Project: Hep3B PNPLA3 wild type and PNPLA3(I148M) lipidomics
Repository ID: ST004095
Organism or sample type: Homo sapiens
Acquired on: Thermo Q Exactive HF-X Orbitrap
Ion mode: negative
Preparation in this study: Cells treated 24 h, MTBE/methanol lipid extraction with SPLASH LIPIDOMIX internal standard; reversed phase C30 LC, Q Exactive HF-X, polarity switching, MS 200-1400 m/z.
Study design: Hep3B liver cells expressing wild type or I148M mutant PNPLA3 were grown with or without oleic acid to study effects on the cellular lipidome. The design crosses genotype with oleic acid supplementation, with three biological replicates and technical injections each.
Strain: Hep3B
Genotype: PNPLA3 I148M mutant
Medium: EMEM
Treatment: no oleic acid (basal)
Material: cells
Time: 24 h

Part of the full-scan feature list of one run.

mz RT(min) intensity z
806.6269 14.59 7.1e4 -
803.5644 14.59 6.1e4 -
1098.5402 14.59 6.0e4 -
890.5937 14.60 3.1e5 1
1096.8569 14.60 1.2e5 -
1030.5532 14.60 9.6e4 -
1149.7719 14.60 8.9e4 -
1075.8854 14.60 6.6e4 -
854.5918 14.60 6.3e4 -
248.9527 14.60 5.0e4 -
939.6090 14.60 4.3e4 -
964.5716 14.60 3.9e4 -
942.5690 14.62 7.2e4 -
1104.5574 14.62 7.1e4 -
917.5743 14.62 5.0e4 -
862.6355 14.62 4.4e4 -
832.7279 14.62 4.3e4 -
688.5891 14.63 2.7e5 1
732.5554 14.63 1.6e5 -
1036.5709 14.63 1.3e5 1
581.1380 14.63 4.5e4 -
756.5801 14.65 1.7e5 1
650.5175 14.65 6.7e4 -
834.5383 14.65 3.9e4 -
1452.8950 14.66 1.0e5 1
925.6542 14.66 5.0e4 -
764.5589 14.68 1.1e5 1
789.5487 14.68 7.6e4 -
780.6378 14.68 5.3e4 -
776.5456 14.69 1.9e5 -
892.6051 14.69 1.2e5 1
666.5105 14.69 5.7e4 -
708.6156 14.69 5.6e4 -
897.6325 14.71 3.0e5 1
815.6049 14.71 2.3e5 -
852.6581 14.71 1.7e5 -
769.6218 14.71 1.6e5 1
1164.7631 14.71 1.5e5 1
894.6288 14.71 1.2e5 1
248.9727 14.71 1.2e5 -
776.6028 14.71 5.4e4 -
1097.8613 14.71 5.3e4 -
716.5233 14.71 4.9e4 -
709.6172 14.71 4.3e4 -
1178.7794 14.71 3.9e4 -
862.5591 14.72 3.0e5 1
864.5731 14.72 1.8e5 1
650.5732 14.72 1.1e5 -
811.5819 14.72 9.2e4 -
965.6198 14.72 9.0e4 1
718.5626 14.72 5.7e4 -
924.5295 14.72 5.1e4 -
920.6450 14.72 5.0e4 -
959.6022 14.72 5.0e4 -
723.4985 14.72 4.5e4 -
1056.5682 14.72 4.2e4 -
1423.8281 14.74 1.3e5 1
736.5749 14.74 1.1e5 1
930.5460 14.74 7.1e4 1
668.5846 14.74 6.4e4 -
1309.8389 14.74 6.0e4 1
1135.7205 14.74 4.7e4 -
834.5299 14.74 4.6e4 -
952.6223 14.74 3.9e4 -
1508.9204 14.75 1.3e5 1
1397.8531 14.75 8.1e4 1
932.5605 14.75 4.7e4 1
1321.3260 14.77 6.2e4 1
918.6245 14.77 4.1e4 -
1389.3151 14.77 3.9e4 -
1390.3155 14.78 6.9e4 1
943.6273 14.78 5.2e4 1
1324.3280 14.78 4.8e4 -
1170.7643 14.78 4.1e4 -
1032.7212 14.80 3.5e5 1
1249.8155 14.80 2.3e5 1
882.6241 14.81 3.5e5 1
624.5578 14.81 1.8e5 1
692.5456 14.81 1.7e5 1
829.6034 14.81 8.4e4 -
733.5594 14.81 7.2e4 -
1305.8413 14.83 2.3e5 1
612.5584 14.83 1.0e5 1
680.5459 14.83 8.9e4 1
750.5296 14.83 5.3e4 -
359.0710 14.83 4.6e4 -
876.6254 14.84 6.6e4 1
300.0965 14.87 1.0e5 -
218.8776 14.87 4.6e4 -
1281.8407 14.87 4.5e4 -
803.5896 14.89 1.4e5 -
868.6037 14.89 6.0e4 -
1219.8046 14.90 7.0e4 1
1002.7104 14.92 4.2e4 -
676.5891 14.93 2.6e5 1
222.8779 14.93 1.2e5 -
219.8783 14.93 7.1e4 -
220.8772 14.93 7.0e4 -
629.4436 14.93 4.9e4 1
230.9314 14.93 4.5e4 -
